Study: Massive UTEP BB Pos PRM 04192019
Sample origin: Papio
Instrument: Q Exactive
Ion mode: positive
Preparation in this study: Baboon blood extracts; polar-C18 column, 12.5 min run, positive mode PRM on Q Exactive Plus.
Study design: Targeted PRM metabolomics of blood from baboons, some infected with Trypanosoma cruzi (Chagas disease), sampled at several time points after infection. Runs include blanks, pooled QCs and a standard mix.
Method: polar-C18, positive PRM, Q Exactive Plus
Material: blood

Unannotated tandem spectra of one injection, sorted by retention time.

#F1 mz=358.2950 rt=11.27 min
105.9023 (0.07)
222.1122 (0.07)
313.1639 (0.07)
320.6591 (0.08)
342.1953 (1.00)
343.2042 (0.27)

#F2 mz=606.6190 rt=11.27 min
57.0707 (0.49)
91.0544 (0.05)
147.1168 (0.06)
233.0361 (0.06)
251.0470 (0.13)
327.0781 (1.00)
383.1407 (0.66)
439.2033 (0.49)
495.2659 (0.89)
551.3285 (0.71)

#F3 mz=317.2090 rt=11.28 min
80.9479 (0.96)
81.0702 (1.00)
85.0614 (0.74)
85.8790 (0.79)
102.9968 (0.70)
114.1266 (0.71)
129.1270 (0.87)

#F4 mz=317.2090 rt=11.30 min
78.9223 (0.79)
80.9489 (1.00)
91.0544 (0.64)
106.9539 (0.71)

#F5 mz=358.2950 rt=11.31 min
63.0295 (0.08)
67.0548 (0.08)
111.9184 (0.08)
342.1609 (0.12)
342.1967 (1.00)
343.2038 (0.36)

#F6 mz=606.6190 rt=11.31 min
57.0706 (0.44)
91.0549 (0.03)
153.0698 (0.03)
251.0464 (0.11)
327.0783 (0.87)
383.1410 (0.56)
439.2027 (0.41)
495.2661 (1.00)
551.2430 (0.03)
551.3289 (0.79)

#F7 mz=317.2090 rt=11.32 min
80.9482 (0.95)
108.1495 (0.61)
138.0681 (0.68)
155.0695 (1.00)
183.0807 (0.66)

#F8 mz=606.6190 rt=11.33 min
57.0706 (0.46)
91.0544 (0.04)
233.0353 (0.03)
251.0470 (0.05)
327.0784 (1.00)
383.1410 (0.79)
439.2030 (0.56)
495.2661 (0.87)
520.9499 (0.03)
551.3286 (0.61)

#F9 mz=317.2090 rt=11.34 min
178.0077 (0.99)
210.7813 (1.00)

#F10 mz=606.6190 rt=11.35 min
56.9442 (0.04)
57.0706 (0.48)
64.9917 (0.04)
251.0461 (0.10)
327.0779 (0.99)
383.1403 (0.61)
388.7031 (0.05)
439.2021 (0.50)
495.2663 (1.00)
551.3280 (0.93)

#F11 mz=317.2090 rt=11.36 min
267.0883 (1.00)

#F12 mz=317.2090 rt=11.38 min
141.9416 (0.83)
142.1764 (1.00)

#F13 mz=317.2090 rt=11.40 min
59.8879 (0.82)
80.9488 (0.90)
160.0111 (0.78)
238.8142 (0.83)
266.8199 (1.00)

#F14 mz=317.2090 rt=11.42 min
159.9931 (1.00)

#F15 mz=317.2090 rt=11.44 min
102.0782 (0.96)
224.0555 (1.00)

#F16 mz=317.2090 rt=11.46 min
68.0824 (0.95)
303.8624 (1.00)

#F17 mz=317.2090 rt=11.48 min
70.0088 (0.85)
80.9481 (1.00)
82.0502 (0.78)
142.9733 (0.79)
183.9010 (0.74)
200.9957 (0.77)
204.1411 (0.80)
218.9920 (0.77)

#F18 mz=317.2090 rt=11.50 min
64.0420 (1.00)
190.0692 (0.94)

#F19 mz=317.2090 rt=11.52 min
80.9482 (0.83)
90.9771 (1.00)
94.9916 (0.76)
163.0113 (0.88)
182.9304 (0.75)
247.8735 (0.80)
270.7939 (0.95)

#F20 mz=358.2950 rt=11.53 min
57.0160 (0.07)
301.3423 (0.08)
342.1962 (1.00)
343.2022 (0.18)

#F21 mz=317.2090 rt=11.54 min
64.9247 (0.74)
74.0026 (0.68)
80.9484 (0.97)
90.9779 (0.76)
155.0710 (1.00)

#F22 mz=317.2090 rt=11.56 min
69.1007 (0.89)
73.0145 (0.83)
91.0355 (0.97)
109.9820 (1.00)
160.9903 (0.88)
173.1639 (0.93)

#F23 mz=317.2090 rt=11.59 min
60.0407 (0.79)
81.0705 (0.81)
208.1846 (0.89)
213.1890 (1.00)
243.2501 (0.94)
287.7527 (0.85)

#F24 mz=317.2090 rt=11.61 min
58.9689 (0.83)
289.2399 (1.00)

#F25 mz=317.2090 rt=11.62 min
81.8924 (0.59)
111.0925 (0.73)
155.0708 (1.00)

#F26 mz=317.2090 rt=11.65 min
67.0551 (1.00)
146.0724 (0.61)
155.0718 (0.82)
176.1085 (0.61)

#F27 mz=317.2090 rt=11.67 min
112.9249 (1.00)
124.8580 (0.97)

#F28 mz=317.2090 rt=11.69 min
62.4406 (1.00)
85.1985 (0.98)

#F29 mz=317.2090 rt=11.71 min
107.9094 (0.98)
279.1156 (1.00)

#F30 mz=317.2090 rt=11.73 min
101.1367 (0.89)
164.8541 (1.00)
280.1486 (1.00)

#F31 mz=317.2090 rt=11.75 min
145.0032 (0.84)
166.7944 (0.79)
304.3475 (1.00)

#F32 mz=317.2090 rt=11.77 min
80.9484 (1.00)
127.1313 (0.51)
155.0707 (0.86)
172.0951 (0.52)

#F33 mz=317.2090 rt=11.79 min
80.9486 (1.00)
161.0946 (1.00)

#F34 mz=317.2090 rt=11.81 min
56.9181 (0.79)
58.0587 (0.77)
172.8581 (0.94)
217.0793 (0.89)
274.8980 (1.00)

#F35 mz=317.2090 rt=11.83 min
51.9531 (0.73)
64.9428 (0.85)
80.9486 (1.00)

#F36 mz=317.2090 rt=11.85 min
67.0551 (0.99)
72.0676 (1.00)
159.8079 (0.85)

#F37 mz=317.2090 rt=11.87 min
198.1068 (1.00)

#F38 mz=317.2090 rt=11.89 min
59.9636 (0.91)
135.1162 (0.83)
144.1417 (0.93)
305.7845 (1.00)

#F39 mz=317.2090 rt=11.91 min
51.9194 (0.76)
58.9784 (0.70)
267.1455 (1.00)

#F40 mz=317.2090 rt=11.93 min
56.9804 (0.82)
108.0811 (0.78)
109.9107 (0.78)
138.9067 (1.00)
169.9078 (0.85)

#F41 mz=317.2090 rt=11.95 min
80.9486 (1.00)
125.0941 (0.97)
146.0459 (0.81)
270.1494 (0.97)

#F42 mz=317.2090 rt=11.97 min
80.9484 (1.00)
102.8762 (0.67)
145.1016 (0.76)
183.2289 (0.75)

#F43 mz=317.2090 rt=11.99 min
163.1117 (0.88)
172.0689 (0.99)
172.8858 (0.95)
246.1793 (0.90)
311.6715 (1.00)

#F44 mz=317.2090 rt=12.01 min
67.0547 (0.75)
80.9484 (1.00)
155.0699 (0.76)
162.1284 (0.64)

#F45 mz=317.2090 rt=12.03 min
80.9487 (1.00)
96.0783 (0.25)
140.9836 (0.25)
166.0630 (0.32)

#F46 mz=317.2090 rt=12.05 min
71.0381 (0.46)
80.9485 (1.00)
83.9309 (0.50)
158.9976 (0.61)
176.1131 (0.49)

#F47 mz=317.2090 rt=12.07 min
59.9172 (0.49)
62.0021 (0.40)
80.9484 (0.97)
90.9769 (1.00)
124.1347 (0.42)
141.0757 (0.50)
152.1253 (0.45)
249.9166 (0.54)

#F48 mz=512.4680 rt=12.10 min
70.9240 (0.05)
90.9771 (1.00)
137.0585 (0.04)
158.9647 (0.19)
200.1221 (0.05)
226.9512 (0.22)
307.8958 (0.05)
308.8903 (0.24)
415.3519 (0.05)

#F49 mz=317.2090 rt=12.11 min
57.9357 (0.71)
59.9310 (0.19)
102.0919 (0.20)
209.8774 (0.24)
210.8759 (0.34)
211.8721 (1.00)
213.8884 (0.18)
245.8924 (0.21)
246.8894 (0.20)
293.9144 (0.21)

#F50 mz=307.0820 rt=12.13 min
57.9356 (0.56)
90.9772 (0.43)
169.8816 (0.44)
186.8849 (0.24)
230.8740 (0.29)
242.8741 (1.00)
255.8812 (0.28)
260.8846 (0.99)
265.8900 (0.44)
283.9015 (0.37)

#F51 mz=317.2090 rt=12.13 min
56.9656 (0.16)
57.9356 (0.19)
84.9603 (1.00)
178.8961 (0.41)
196.9068 (0.53)
211.8718 (0.18)
226.9175 (0.14)
252.8964 (0.53)
270.9074 (0.41)
275.9125 (0.24)

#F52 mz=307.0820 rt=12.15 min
57.9356 (1.00)
70.0621 (0.15)
84.9603 (0.66)
90.9771 (0.42)
199.8919 (0.24)
242.8746 (0.41)
255.8810 (0.91)
260.8835 (0.64)
278.8961 (0.41)
283.8731 (0.43)

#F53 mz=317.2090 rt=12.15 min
56.9657 (0.14)
84.9603 (1.00)
86.0970 (0.12)
178.8955 (0.29)
196.9068 (0.25)
234.8871 (0.11)
248.9011 (0.10)
252.8961 (0.42)
270.9078 (0.23)
275.9120 (0.12)

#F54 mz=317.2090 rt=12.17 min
56.9655 (0.18)
84.9602 (1.00)
174.9002 (0.17)
178.8957 (0.22)
196.9067 (0.18)
248.9002 (0.26)
252.8965 (0.22)
270.9062 (0.14)
271.9154 (0.12)
293.8983 (0.14)

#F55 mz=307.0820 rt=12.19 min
57.9355 (1.00)
70.0602 (0.27)
84.9602 (0.94)
113.8701 (0.24)
182.8886 (0.23)
199.8916 (0.43)
217.9023 (0.21)
255.8806 (0.91)
278.8968 (0.44)
283.8748 (0.74)

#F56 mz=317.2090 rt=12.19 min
56.9657 (0.17)
84.9602 (1.00)
174.9003 (0.34)
178.8953 (0.10)
192.9110 (0.22)
220.9059 (0.14)
248.9004 (0.41)
252.8958 (0.19)
271.9167 (0.13)
293.8969 (0.22)

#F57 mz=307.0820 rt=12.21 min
57.9356 (0.67)
84.9602 (1.00)
182.8887 (0.26)
199.8916 (0.30)
202.8950 (0.21)
220.9065 (0.35)
243.9223 (0.21)
255.8811 (0.76)
278.8972 (0.28)
283.8736 (0.63)

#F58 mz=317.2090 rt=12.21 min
84.9603 (1.00)
174.9002 (0.37)
192.9111 (0.26)
220.9051 (0.20)
230.8896 (0.18)
248.9005 (0.55)
266.9108 (0.13)
271.9168 (0.22)
275.8883 (0.13)
293.8983 (0.31)

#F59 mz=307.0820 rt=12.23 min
57.9357 (0.35)
84.9603 (1.00)
182.8891 (0.10)
199.8917 (0.23)
220.9062 (0.13)
243.9209 (0.09)
255.8813 (0.39)
260.8796 (0.06)
278.8963 (0.11)
283.8713 (0.53)

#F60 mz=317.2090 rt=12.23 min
84.9602 (1.00)
174.9004 (0.38)
192.9108 (0.28)
220.9061 (0.21)
230.8894 (0.19)
248.9006 (0.61)
266.9112 (0.19)
271.9166 (0.17)
275.8886 (0.19)
293.8988 (0.36)
